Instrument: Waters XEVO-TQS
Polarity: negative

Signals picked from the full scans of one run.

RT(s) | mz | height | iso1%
27 | 200.445 | 2.1e6 | -
33 | 420.791 | 2.0e6 | -
35 | 298.650 | 2.1e6 | -
38 | 267.089 | 2.1e6 | -
38 | 269.010 | 2.0e6 | -
51 | 281.301 | 2.0e6 | -
64 | 281.237 | 1.9e6 | -
67 | 158.639 | 1.9e6 | -
70 | 208.000 | 1.7e6 | -
78 | 421.176 | 1.9e6 | -
88 | 297.562 | 2.1e6 | -
91 | 200.573 | 2.0e6 | -
91 | 156.847 | 1.9e6 | -
96 | 312.542 | 2.0e6 | -
112 | 281.045 | 2.0e6 | -
112 | 208.128 | 2.0e6 | -
114 | 158.896 | 2.0e6 | -
122 | 180.215 | 2.1e6 | -
125 | 364.715 | 2.0e6 | -
125 | 299.098 | 1.9e6 | -
136 | 477.635 | 2.0e6 | -
136 | 297.434 | 1.8e6 | -
136 | 179.895 | 1.8e6 | -
138 | 127.460 | 2.1e6 | -
141 | 281.365 | 1.9e6 | -
141 | 156.911 | 1.9e6 | -
146 | 281.045 | 1.5e6 | -
146 | 179.959 | 1.4e6 | -
149 | 298.522 | 1.8e6 | -
154 | 225.605 | 2.1e6 | -
157 | 227.206 | 1.8e6 | -
159 | 364.651 | 2.1e6 | -
165 | 225.413 | 2.2e6 | -
170 | 208.192 | 2.1e6 | -
170 | 226.053 | 1.9e6 | -
172 | 303.323 | 1.6e6 | -
175 | 253.005 | 1.5e6 | -
178 | 146.411 | 2.1e6 | -
178 | 314.654 | 1.9e6 | -
183 | 303.579 | 2.0e6 | -
183 | 325.793 | 1.8e6 | -
183 | 336.996 | 1.7e6 | -
183 | 294.361 | 1.5e6 | -
188 | 218.691 | 1.9e6 | -
191 | 305.628 | 2.0e6 | -
191 | 301.339 | 1.7e6 | -
199 | 301.275 | 1.8e6 | -
201 | 207.296 | 2.1e6 | -
201 | 217.603 | 1.5e6 | -
204 | 325.985 | 2.0e6 | -
207 | 115.360 | 1.8e6 | -
207 | 364.715 | 1.5e6 | -
212 | 303.131 | 2.0e6 | -
212 | 479.363 | 2.0e6 | -
212 | 326.049 | 1.6e6 | -
212 | 61.451 | 1.5e6 | -
215 | 304.604 | 2.1e6 | -
215 | 180.023 | 2.1e6 | -
217 | 339.557 | 1.9e6 | -
225 | 314.206 | 2.1e6 | -
225 | 217.731 | 2.0e6 | -
228 | 380.783 | 1.6e6 | -
230 | 223.108 | 2.0e6 | -
230 | 301.211 | 1.6e6 | -
233 | 218.627 | 2.1e6 | -
233 | 380.719 | 1.5e6 | -
238 | 218.243 | 2.0e6 | -
238 | 301.979 | 1.8e6 | -
241 | 179.447 | 2.0e6 | -
241 | 127.845 | 2.0e6 | -
241 | 451.006 | 1.6e6 | -
244 | 128.101 | 2.1e6 | -
246 | 215.298 | 2.0e6 | -
246 | 311.582 | 1.4e6 | -
249 | 301.723 | 2.2e6 | -
249 | 296.474 | 1.9e6 | -
249 | 217.603 | 1.8e6 | -
257 | 221.316 | 2.1e6 | -
257 | 217.795 | 1.8e6 | -
257 | 225.989 | 1.7e6 | -
257 | 174.773 | 1.7e6 | -
259 | 314.206 | 2.0e6 | -
259 | 306.012 | 1.8e6 | -
262 | 218.179 | 2.1e6 | -
262 | 315.039 | 1.6e6 | -
262 | 325.601 | 1.6e6 | -
265 | 299.290 | 1.8e6 | -
267 | 127.588 | 1.9e6 | -
270 | 293.081 | 1.9e6 | -
273 | 450.814 | 2.0e6 | -
273 | 225.861 | 1.8e6 | -
273 | 325.665 | 1.7e6 | -
273 | 125.284 | 1.2e6 | -
275 | 205.183 | 2.0e6 | -
275 | 304.988 | 1.4e6 | -
278 | 325.921 | 1.5e6 | -
280 | 299.226 | 1.5e6 | -
283 | 217.859 | 1.9e6 | -
283 | 297.178 | 1.8e6 | -
283 | 451.134 | 1.2e6 | -
